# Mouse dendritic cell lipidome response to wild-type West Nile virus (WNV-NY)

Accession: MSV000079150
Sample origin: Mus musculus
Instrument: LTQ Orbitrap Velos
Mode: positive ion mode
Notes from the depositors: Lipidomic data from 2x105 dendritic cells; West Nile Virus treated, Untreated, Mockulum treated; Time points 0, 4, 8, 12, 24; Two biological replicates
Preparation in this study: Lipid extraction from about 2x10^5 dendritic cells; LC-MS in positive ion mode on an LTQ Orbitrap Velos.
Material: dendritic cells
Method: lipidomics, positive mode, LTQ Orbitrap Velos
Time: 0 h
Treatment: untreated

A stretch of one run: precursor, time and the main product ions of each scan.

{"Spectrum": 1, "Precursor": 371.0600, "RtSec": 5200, "ms2": {"129.016": 5, "194.986": 23, "241.140": 4, "259.113": 13, "294.983": 12, "310.986": 8, "329.021": 100, "353.156": 17, "355.114": 12}}

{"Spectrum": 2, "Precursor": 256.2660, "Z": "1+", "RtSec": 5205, "ms2": {"88.105": 9, "129.105": 8, "168.111": 8, "179.963": 9, "181.108": 7, "182.056": 16, "193.063": 6, "195.035": 11, "196.125": 27, "198.142": 9, "210.201": 7, "212.083": 7, "214.062": 19, "220.075": 10, "224.146": 11, "228.225": 31, "238.165": 100, "239.092": 55}}

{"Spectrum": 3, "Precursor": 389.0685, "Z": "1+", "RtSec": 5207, "ms2": {"137.003": 20, "148.980": 10, "176.202": 7, "179.186": 7, "209.127": 7, "214.186": 9, "221.266": 15, "231.270": 11, "263.277": 24, "328.384": 10, "329.725": 25, "341.309": 23, "355.427": 11, "361.363": 17, "370.352": 41, "371.254": 100, "372.256": 68, "381.310": 12}}

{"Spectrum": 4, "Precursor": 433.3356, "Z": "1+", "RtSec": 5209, "ms2": {"96.976": 4, "98.985": 42, "147.118": 22, "149.025": 100, "210.951": 7, "231.112": 4, "245.000": 30, "321.031": 14, "377.094": 25, "433.341": 8}}

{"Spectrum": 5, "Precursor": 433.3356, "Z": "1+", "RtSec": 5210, "ms2": {"99.132": 21, "127.057": 57, "141.076": 67, "148.958": 43, "274.278": 10, "275.150": 96, "279.083": 7, "288.362": 13, "289.151": 100, "293.133": 24, "307.238": 12, "320.980": 42, "321.987": 9, "322.976": 24, "377.107": 30, "378.084": 5, "415.387": 29, "416.367": 26}}

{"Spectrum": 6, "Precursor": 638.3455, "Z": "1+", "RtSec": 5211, "ms2": {"337.026": 4, "393.090": 9, "394.093": 7, "525.185": 9, "526.188": 28, "581.247": 15, "582.251": 100}}

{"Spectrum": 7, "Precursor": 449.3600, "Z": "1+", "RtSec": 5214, "ms2": {"85.120": 24, "141.083": 70, "142.120": 70, "143.162": 21, "149.176": 6, "150.084": 6, "289.181": 30, "290.236": 93, "291.173": 100, "307.270": 5, "308.247": 14, "309.220": 30, "361.210": 6, "393.223": 6, "403.437": 5, "413.422": 5, "431.446": 27, "432.360": 16}}

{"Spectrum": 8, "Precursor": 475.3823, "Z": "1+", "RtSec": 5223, "ms2": {"113.034": 11, "141.148": 26, "149.013": 12, "169.196": 42, "239.048": 18, "279.248": 11, "289.208": 38, "303.183": 17, "307.195": 37, "317.114": 52, "329.142": 28, "335.123": 31, "415.376": 14, "419.350": 16, "429.486": 15, "439.224": 35, "457.428": 100, "458.337": 34}}

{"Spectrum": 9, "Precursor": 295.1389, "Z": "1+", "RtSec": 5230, "ms2": {"97.123": 5, "98.981": 6, "165.143": 5, "169.167": 8, "179.157": 10, "183.069": 20, "193.200": 6, "207.010": 10, "235.204": 20, "236.193": 13, "237.027": 11, "241.265": 6, "249.067": 7, "253.136": 8, "259.055": 5, "267.320": 14, "277.285": 100, "278.177": 12}}

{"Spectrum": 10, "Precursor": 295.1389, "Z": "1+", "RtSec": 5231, "ms2": {"125.140": 5, "149.052": 8, "193.122": 4, "197.084": 4, "209.113": 9, "221.177": 6, "226.950": 6, "235.131": 20, "237.223": 14, "239.136": 18, "241.210": 5, "249.190": 26, "251.112": 16, "263.246": 11, "267.219": 5, "277.139": 100, "286.174": 6}}

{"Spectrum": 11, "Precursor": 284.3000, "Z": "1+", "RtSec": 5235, "ms2": {"158.150": 13, "247.308": 4, "248.311": 10, "249.228": 50, "266.237": 26, "267.277": 100}}

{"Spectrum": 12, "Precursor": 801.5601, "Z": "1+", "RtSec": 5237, "ms2": {"203.056": 6, "219.119": 100, "560.120": 6, "728.494": 12, "783.120": 6, "783.987": 13, "784.624": 23}}

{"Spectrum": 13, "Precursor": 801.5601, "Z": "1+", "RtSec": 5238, "ms2": {"203.152": 5, "219.115": 100, "728.475": 8, "783.780": 11, "784.614": 23}}

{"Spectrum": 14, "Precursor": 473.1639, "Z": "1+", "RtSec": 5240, "ms2": {"97.108": 6, "116.969": 28, "134.979": 8, "175.225": 6, "195.038": 100, "196.043": 6, "237.085": 40, "262.775": 6, "302.877": 6, "328.716": 6, "411.844": 5, "453.100": 6}}

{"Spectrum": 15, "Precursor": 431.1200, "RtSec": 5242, "ms2": {"98.985": 100, "195.035": 5, "208.955": 38, "210.952": 18, "316.928": 10, "320.926": 4, "361.029": 5, "413.081": 29}}

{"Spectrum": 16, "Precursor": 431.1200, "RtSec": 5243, "ms2": {"209.088": 13, "211.068": 8, "237.067": 100, "237.839": 8, "289.284": 5, "318.894": 57, "320.916": 85, "321.712": 7, "331.382": 7, "341.167": 11, "342.231": 6, "343.132": 23, "371.259": 18, "375.290": 64, "389.374": 5, "395.443": 7, "413.108": 88, "414.182": 17}}

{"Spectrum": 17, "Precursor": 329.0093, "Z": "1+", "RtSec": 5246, "ms2": {"98.985": 100, "116.969": 34, "174.994": 5, "184.858": 5, "195.038": 85, "268.266": 35, "268.952": 9}}

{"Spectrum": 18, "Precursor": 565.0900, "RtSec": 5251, "ms2": {"241.126": 6, "271.245": 18, "279.160": 7, "310.287": 6, "327.275": 6, "335.181": 21, "371.014": 70, "407.453": 5, "453.176": 10, "505.401": 5, "507.341": 5, "509.163": 100, "547.262": 30, "548.314": 17}}

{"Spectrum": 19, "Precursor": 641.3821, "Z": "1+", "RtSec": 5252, "ms2": {"195.044": 93, "267.234": 12, "283.073": 20, "284.239": 13, "311.277": 18, "353.408": 13, "391.339": 17, "431.409": 12, "473.993": 12, "534.953": 21, "558.023": 22, "563.325": 14, "583.597": 36, "585.386": 53, "596.029": 10, "622.716": 33, "623.676": 69, "624.423": 100}}

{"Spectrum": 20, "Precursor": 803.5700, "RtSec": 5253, "ms2": {"219.149": 100, "220.157": 65, "221.138": 41, "333.299": 12, "490.368": 8, "501.233": 15, "546.529": 14, "561.224": 16, "608.961": 9, "629.858": 12, "709.137": 13, "718.706": 9, "730.723": 13, "743.781": 10, "745.291": 8, "767.380": 11, "785.293": 61, "786.366": 77}}

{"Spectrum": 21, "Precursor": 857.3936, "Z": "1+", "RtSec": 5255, "ms2": {"382.182": 31, "518.694": 33, "572.506": 42, "583.610": 42, "587.435": 42, "600.527": 42, "601.691": 30, "667.528": 42, "691.534": 36, "713.859": 40, "720.786": 49, "794.960": 45, "796.229": 33, "800.053": 43, "821.722": 82, "838.989": 52, "839.732": 100, "847.559": 81}}

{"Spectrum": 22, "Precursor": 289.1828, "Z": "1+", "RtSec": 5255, "ms2": {"98.985": 8, "106.087": 22, "106.897": 6, "109.101": 7, "116.910": 33, "121.029": 12, "144.941": 12, "162.975": 10, "168.201": 6, "172.973": 69, "174.916": 100, "174.973": 7, "179.233": 5, "192.925": 6, "213.010": 6, "287.239": 6}}

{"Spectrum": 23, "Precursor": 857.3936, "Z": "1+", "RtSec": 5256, "ms2": {"343.350": 16, "473.354": 15, "575.597": 17, "586.700": 26, "624.642": 25, "642.368": 17, "644.112": 15, "716.683": 19, "738.868": 14, "741.780": 18, "758.767": 21, "794.457": 18, "797.524": 17, "819.621": 30, "821.564": 18, "822.716": 32, "838.986": 44, "839.785": 100}}

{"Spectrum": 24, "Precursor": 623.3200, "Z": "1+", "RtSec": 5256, "ms2": {"117.011": 17, "215.145": 3, "223.053": 3, "271.208": 6, "272.211": 6, "273.214": 5, "280.121": 5, "336.184": 5, "353.189": 5, "361.102": 7, "417.162": 13, "429.070": 8, "433.157": 6, "434.159": 12, "435.164": 7, "510.194": 6, "511.195": 12, "623.322": 100}}

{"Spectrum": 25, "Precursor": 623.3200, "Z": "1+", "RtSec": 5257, "ms2": {"241.188": 7, "273.165": 5, "280.167": 5, "335.208": 5, "336.245": 12, "337.207": 6, "361.197": 11, "417.167": 84, "429.082": 9, "434.309": 5, "435.204": 11, "509.603": 7, "510.295": 9, "511.203": 29, "565.297": 5, "566.427": 37, "567.354": 100, "605.457": 10}}

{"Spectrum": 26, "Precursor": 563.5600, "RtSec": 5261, "ms2": {"193.186": 14, "237.204": 31, "241.203": 18, "251.235": 23, "255.272": 36, "281.353": 18, "282.271": 100, "293.210": 48, "313.316": 26, "327.345": 31, "409.752": 14, "421.755": 16, "423.344": 15, "505.262": 17, "507.452": 73, "536.197": 17, "545.586": 73, "546.922": 99}}

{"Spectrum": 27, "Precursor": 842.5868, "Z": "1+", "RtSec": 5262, "ms2": {"184.070": 68, "293.244": 30, "346.153": 47, "391.406": 26, "426.133": 30, "519.679": 41, "559.588": 27, "588.497": 33, "604.807": 39, "605.435": 28, "665.053": 24, "701.703": 37, "704.439": 27, "713.573": 34, "769.481": 27, "800.875": 41, "823.931": 95, "825.130": 100}}

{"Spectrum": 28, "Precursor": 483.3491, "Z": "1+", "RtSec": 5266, "ms2": {"125.013": 6, "227.020": 15, "230.281": 6, "253.156": 6, "289.294": 6, "329.168": 25, "342.260": 7, "343.179": 8, "349.184": 6, "408.245": 7, "423.220": 14, "437.420": 5, "443.110": 5, "448.108": 10, "465.414": 100, "466.410": 55, "474.521": 10, "475.418": 7}}

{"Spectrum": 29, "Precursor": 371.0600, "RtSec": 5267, "ms2": {"116.969": 13, "195.038": 100, "268.952": 8, "310.999": 11, "329.010": 14, "353.047": 5, "371.057": 8}}

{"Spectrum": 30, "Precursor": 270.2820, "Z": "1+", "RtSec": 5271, "ms2": {"158.137": 100, "210.117": 4, "228.103": 4, "252.251": 20, "253.199": 14}}

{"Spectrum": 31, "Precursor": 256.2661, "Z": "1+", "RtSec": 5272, "ms2": {"102.140": 30, "130.139": 22, "137.120": 13, "139.075": 12, "147.042": 11, "154.136": 11, "171.193": 15, "177.165": 17, "180.064": 38, "190.872": 11, "196.163": 42, "211.231": 9, "214.188": 53, "220.188": 56, "221.242": 14, "224.247": 49, "238.229": 100, "239.232": 78}}

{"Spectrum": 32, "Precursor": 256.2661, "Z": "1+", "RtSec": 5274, "ms2": {"76.096": 4, "82.104": 4, "107.122": 4, "116.125": 6, "136.970": 6, "140.066": 11, "158.201": 13, "164.838": 8, "170.170": 4, "180.049": 18, "183.235": 5, "187.171": 5, "196.251": 45, "198.133": 6, "220.153": 10, "238.207": 100, "239.198": 74}}

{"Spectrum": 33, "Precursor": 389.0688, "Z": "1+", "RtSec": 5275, "ms2": {"91.124": 6, "167.069": 12, "185.173": 7, "195.235": 18, "197.119": 6, "204.219": 9, "255.152": 10, "271.247": 7, "277.110": 12, "279.172": 10, "304.377": 64, "331.271": 17, "333.278": 6, "335.059": 6, "357.262": 8, "370.360": 25, "371.187": 100, "372.245": 70}}

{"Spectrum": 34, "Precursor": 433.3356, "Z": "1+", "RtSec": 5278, "ms2": {"98.985": 54, "105.136": 5, "125.023": 4, "128.901": 4, "147.117": 6, "149.024": 100, "208.955": 9, "244.998": 15, "321.029": 7, "339.730": 4, "347.424": 4, "377.093": 10}}

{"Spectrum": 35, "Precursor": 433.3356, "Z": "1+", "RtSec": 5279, "ms2": {"127.125": 74, "141.078": 69, "148.999": 16, "209.014": 9, "210.974": 5, "275.254": 82, "288.061": 9, "289.165": 100, "293.117": 28, "307.279": 27, "320.983": 81, "322.020": 7, "322.887": 59, "323.939": 4, "377.053": 15, "397.243": 7, "415.393": 17, "416.357": 13}}

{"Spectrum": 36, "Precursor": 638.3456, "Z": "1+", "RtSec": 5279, "ms2": {"393.089": 9, "394.092": 8, "525.183": 10, "526.188": 25, "581.247": 13, "582.251": 100}}

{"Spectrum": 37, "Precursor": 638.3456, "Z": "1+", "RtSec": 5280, "ms2": {"581.247": 14, "582.288": 100, "583.269": 7, "621.516": 11}}

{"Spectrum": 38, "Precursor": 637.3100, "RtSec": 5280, "ms2": {"337.026": 13, "393.089": 27, "469.121": 7, "525.184": 45, "581.248": 100, "637.309": 9}}

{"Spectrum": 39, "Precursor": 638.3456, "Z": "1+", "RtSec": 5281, "ms2": {"581.296": 13, "582.240": 100, "621.416": 11}}

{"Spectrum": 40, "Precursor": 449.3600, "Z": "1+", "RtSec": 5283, "ms2": {"85.077": 41, "100.140": 15, "141.081": 98, "142.162": 54, "143.188": 19, "149.167": 6, "150.099": 9, "289.191": 47, "290.138": 88, "291.070": 100, "307.203": 9, "308.201": 34, "309.188": 34, "393.113": 10, "408.311": 7, "430.661": 13, "431.523": 29, "432.416": 6}}

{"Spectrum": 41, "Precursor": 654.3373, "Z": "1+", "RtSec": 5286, "ms2": {"636.487": 13, "637.345": 100}}

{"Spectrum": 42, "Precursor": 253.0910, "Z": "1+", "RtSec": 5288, "ms2": {"151.081": 7, "175.098": 8, "177.047": 8, "192.170": 4, "193.014": 83, "195.166": 27, "207.227": 11, "209.114": 6, "211.011": 100, "217.276": 15, "221.172": 7, "235.264": 63}}

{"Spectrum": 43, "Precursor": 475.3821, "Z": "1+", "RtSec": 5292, "ms2": {"84.974": 24, "99.120": 33, "141.110": 31, "154.964": 29, "169.155": 58, "237.160": 38, "239.083": 29, "289.169": 47, "303.187": 45, "307.280": 54, "321.319": 23, "335.137": 80, "387.051": 26, "415.350": 60, "419.003": 60, "429.384": 34, "457.395": 100, "458.440": 40}}

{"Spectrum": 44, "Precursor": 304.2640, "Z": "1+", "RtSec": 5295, "ms2": {"107.065": 12, "164.097": 9, "187.917": 6, "204.173": 16, "216.239": 9, "219.042": 9, "222.273": 19, "241.023": 4, "244.103": 17, "246.175": 10, "247.261": 9, "259.222": 9, "261.860": 5, "276.044": 19, "286.309": 74, "287.183": 100, "288.163": 4}}

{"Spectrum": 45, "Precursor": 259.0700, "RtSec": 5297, "ms2": {"84.010": 6, "121.137": 5, "137.055": 4, "156.889": 31, "161.026": 10, "163.145": 11, "175.132": 14, "179.086": 10, "180.996": 7, "189.079": 13, "198.119": 14, "203.100": 6, "217.132": 51, "227.287": 85, "231.181": 32, "241.116": 100, "245.155": 14}}

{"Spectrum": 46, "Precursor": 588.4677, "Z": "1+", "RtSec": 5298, "ms2": {"125.102": 11, "128.152": 19, "141.994": 43, "389.431": 13, "420.439": 15, "456.357": 12, "476.116": 15, "486.349": 13, "503.023": 12, "528.546": 23, "531.340": 12, "545.467": 18, "552.579": 25, "554.461": 27, "566.625": 12, "570.648": 61, "571.559": 100, "579.826": 13}}

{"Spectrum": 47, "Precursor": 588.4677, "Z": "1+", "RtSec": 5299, "ms2": {"128.032": 17, "142.061": 57, "313.216": 15, "350.293": 15, "400.266": 18, "420.438": 18, "461.021": 19, "471.212": 16, "476.421": 15, "483.662": 20, "511.486": 21, "524.971": 16, "528.428": 30, "546.605": 30, "568.415": 16, "570.491": 46, "571.407": 100, "579.539": 24}}

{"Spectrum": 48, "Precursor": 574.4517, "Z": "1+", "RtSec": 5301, "ms2": {"128.069": 10, "235.040": 8, "286.202": 9, "292.939": 19, "294.896": 6, "428.350": 7, "433.212": 6, "434.213": 12, "445.292": 7, "447.507": 24, "448.461": 6, "514.671": 12, "538.339": 12, "539.281": 16, "556.418": 57, "557.570": 49, "565.904": 10, "574.460": 100}}

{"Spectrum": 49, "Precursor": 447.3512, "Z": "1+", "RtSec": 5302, "ms2": {"99.071": 17, "141.025": 76, "149.064": 7, "289.071": 100, "307.112": 38}}

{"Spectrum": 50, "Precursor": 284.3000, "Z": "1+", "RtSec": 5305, "ms2": {"158.198": 15, "213.221": 4, "228.167": 6, "249.238": 51, "256.308": 9, "266.188": 25, "267.214": 100}}

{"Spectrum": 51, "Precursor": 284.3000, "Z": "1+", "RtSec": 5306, "ms2": {"137.169": 4, "158.120": 15, "165.203": 4, "247.312": 7, "248.252": 21, "249.250": 57, "256.277": 14, "266.209": 44, "267.268": 100, "284.303": 52}}

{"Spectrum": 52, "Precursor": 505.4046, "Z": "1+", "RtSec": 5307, "ms2": {"203.105": 5, "226.088": 5, "445.272": 8, "446.340": 5, "447.238": 6, "461.241": 7, "478.346": 8, "487.745": 49, "488.367": 100, "489.117": 6, "497.153": 5}}

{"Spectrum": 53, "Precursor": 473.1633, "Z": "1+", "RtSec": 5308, "ms2": {"98.014": 5, "116.969": 21, "147.968": 5, "159.857": 5, "169.142": 6, "180.138": 7, "195.038": 100, "206.218": 5, "237.085": 43, "238.068": 7, "269.225": 5, "380.936": 7}}

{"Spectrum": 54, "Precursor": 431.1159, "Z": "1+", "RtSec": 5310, "ms2": {"98.985": 100, "195.036": 6, "208.955": 22, "210.952": 10, "311.295": 5, "316.929": 13, "361.029": 6, "375.178": 5, "413.080": 29}}

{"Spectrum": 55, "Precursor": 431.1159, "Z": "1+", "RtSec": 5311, "ms2": {"195.115": 6, "208.963": 14, "210.865": 5, "237.060": 100, "311.341": 11, "312.391": 5, "319.033": 27, "320.910": 76, "321.912": 6, "328.979": 5, "343.030": 17, "371.297": 5, "375.354": 31, "399.145": 6, "409.201": 6, "413.153": 75, "414.174": 8, "422.421": 4}}

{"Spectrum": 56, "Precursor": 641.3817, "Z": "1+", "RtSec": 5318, "ms2": {"195.020": 100, "267.288": 19, "283.212": 19, "377.833": 12, "395.256": 11, "419.138": 13, "496.679": 12, "511.574": 11, "551.610": 11, "581.420": 33, "583.252": 37, "585.452": 39, "606.627": 18, "611.267": 14, "623.451": 95, "624.269": 58, "624.885": 20, "633.011": 11}}

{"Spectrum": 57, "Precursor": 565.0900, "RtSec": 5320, "ms2": {"241.274": 5, "271.207": 14, "279.329": 7, "309.349": 14, "310.351": 5, "335.168": 18, "371.022": 68, "453.212": 9, "505.377": 6, "509.217": 100, "547.577": 18, "548.592": 14}}

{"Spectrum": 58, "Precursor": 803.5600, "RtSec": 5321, "ms2": {"219.132": 100, "220.098": 73, "221.168": 10, "359.248": 6, "545.405": 7, "574.548": 9, "586.670": 5, "673.154": 8, "676.045": 5, "709.238": 10, "728.515": 9, "744.053": 6, "747.783": 5, "768.074": 6, "771.400": 6, "784.895": 15, "785.806": 20, "786.448": 25}}

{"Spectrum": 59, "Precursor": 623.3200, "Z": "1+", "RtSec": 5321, "ms2": {"117.011": 17, "224.058": 5, "271.208": 5, "272.211": 6, "273.214": 6, "280.119": 7, "336.185": 5, "353.192": 6, "361.098": 6, "417.163": 11, "429.067": 9, "433.159": 7, "434.161": 16, "435.162": 13, "455.134": 7, "510.192": 7, "511.194": 14, "623.323": 100}}

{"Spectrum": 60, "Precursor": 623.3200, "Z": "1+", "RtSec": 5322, "ms2": {"242.251": 7, "243.186": 7, "272.181": 7, "280.201": 5, "335.240": 7, "336.252": 6, "337.253": 9, "361.115": 15, "417.153": 98, "429.119": 10, "433.194": 5, "434.239": 9, "435.109": 7, "510.228": 22, "511.282": 37, "566.315": 30, "567.260": 100, "605.448": 15}}

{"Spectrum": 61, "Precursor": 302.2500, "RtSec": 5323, "ms2": {"146.981": 1, "240.235": 2, "241.237": 13, "294.056": 1, "302.248": 100}}

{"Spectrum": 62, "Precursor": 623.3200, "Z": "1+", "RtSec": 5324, "ms2": {"242.222": 5, "272.268": 7, "273.267": 6, "335.361": 6, "336.201": 7, "337.193": 7, "361.156": 18, "417.165": 85, "428.908": 13, "434.185": 8, "510.298": 20, "511.224": 36, "512.540": 4, "566.235": 29, "567.279": 100, "568.197": 4, "605.131": 6, "605.964": 9}}

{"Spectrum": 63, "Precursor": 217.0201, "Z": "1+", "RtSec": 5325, "ms2": {"88.058": 5, "91.083": 12, "117.085": 4, "133.080": 13, "143.091": 6, "144.979": 7, "147.119": 35, "155.036": 100, "157.057": 10, "157.936": 21, "171.173": 5, "173.062": 83, "175.146": 39, "189.095": 7, "198.131": 13, "199.164": 71, "200.033": 17}}

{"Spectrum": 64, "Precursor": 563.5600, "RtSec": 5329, "ms2": {"237.202": 16, "241.267": 10, "251.149": 7, "255.227": 16, "267.281": 6, "269.205": 14, "282.343": 80, "293.239": 35, "313.353": 16, "365.413": 6, "503.299": 14, "505.340": 6, "507.512": 17, "518.530": 11, "545.622": 47, "546.384": 16, "547.181": 34, "563.552": 100}}

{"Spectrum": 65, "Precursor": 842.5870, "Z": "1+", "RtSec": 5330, "ms2": {"184.047": 52, "393.092": 41, "523.472": 39, "541.540": 26, "587.763": 30, "588.577": 36, "694.255": 34, "709.708": 42, "712.261": 41, "750.178": 38, "769.744": 34, "795.822": 35, "797.311": 45, "801.297": 33, "806.984": 27, "824.088": 85, "824.955": 100, "826.010": 55}}

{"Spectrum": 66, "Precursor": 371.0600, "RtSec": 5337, "ms2": {"116.969": 13, "195.038": 100, "268.952": 8, "310.999": 11, "329.010": 14, "353.047": 4, "371.057": 8}}

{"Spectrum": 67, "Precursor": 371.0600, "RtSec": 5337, "ms2": {"129.027": 5, "146.986": 5, "194.978": 20, "241.113": 4, "259.152": 21, "294.967": 8, "311.045": 7, "328.962": 100, "353.072": 15, "355.178": 18}}

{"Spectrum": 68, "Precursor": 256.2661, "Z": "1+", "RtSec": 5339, "ms2": {"69.065": 14, "123.151": 25, "133.091": 13, "137.113": 11, "165.098": 18, "169.128": 11, "170.193": 11, "180.043": 28, "181.204": 18, "182.072": 15, "195.186": 13, "196.126": 23, "198.173": 15, "210.185": 13, "212.207": 16, "214.125": 22, "224.236": 15, "239.170": 100}}

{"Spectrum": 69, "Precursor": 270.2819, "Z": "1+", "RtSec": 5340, "ms2": {"158.115": 100, "159.132": 6, "228.066": 5, "252.191": 24, "253.178": 7}}

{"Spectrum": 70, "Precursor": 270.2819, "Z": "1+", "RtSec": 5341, "ms2": {"158.124": 100, "210.180": 9, "234.285": 4, "252.218": 27, "253.212": 18}}

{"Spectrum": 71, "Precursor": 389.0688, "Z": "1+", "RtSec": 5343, "ms2": {"137.093": 9, "217.266": 4, "243.028": 5, "249.189": 9, "259.843": 5, "267.310": 5, "277.120": 8, "279.158": 6, "303.216": 10, "304.239": 12, "329.103": 17, "331.272": 5, "335.235": 6, "347.239": 10, "359.247": 5, "370.204": 11, "371.181": 100, "372.149": 52}}

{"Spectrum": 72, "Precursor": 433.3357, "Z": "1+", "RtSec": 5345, "ms2": {"98.985": 70, "147.118": 7, "149.024": 100, "208.955": 8, "210.952": 8, "244.999": 15, "321.030": 5, "339.989": 5, "413.370": 5}}

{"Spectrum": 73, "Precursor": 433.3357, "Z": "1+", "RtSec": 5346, "ms2": {"85.075": 44, "127.021": 50, "141.036": 58, "148.953": 21, "167.052": 4, "208.883": 4, "275.113": 72, "289.243": 100, "293.199": 26, "307.264": 21, "321.020": 19, "322.800": 9, "376.314": 4, "377.121": 21, "415.431": 11, "416.332": 17}}

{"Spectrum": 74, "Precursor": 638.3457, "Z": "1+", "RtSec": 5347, "ms2": {"337.026": 4, "393.090": 9, "394.093": 7, "525.184": 8, "526.188": 25, "581.249": 14, "582.251": 100}}
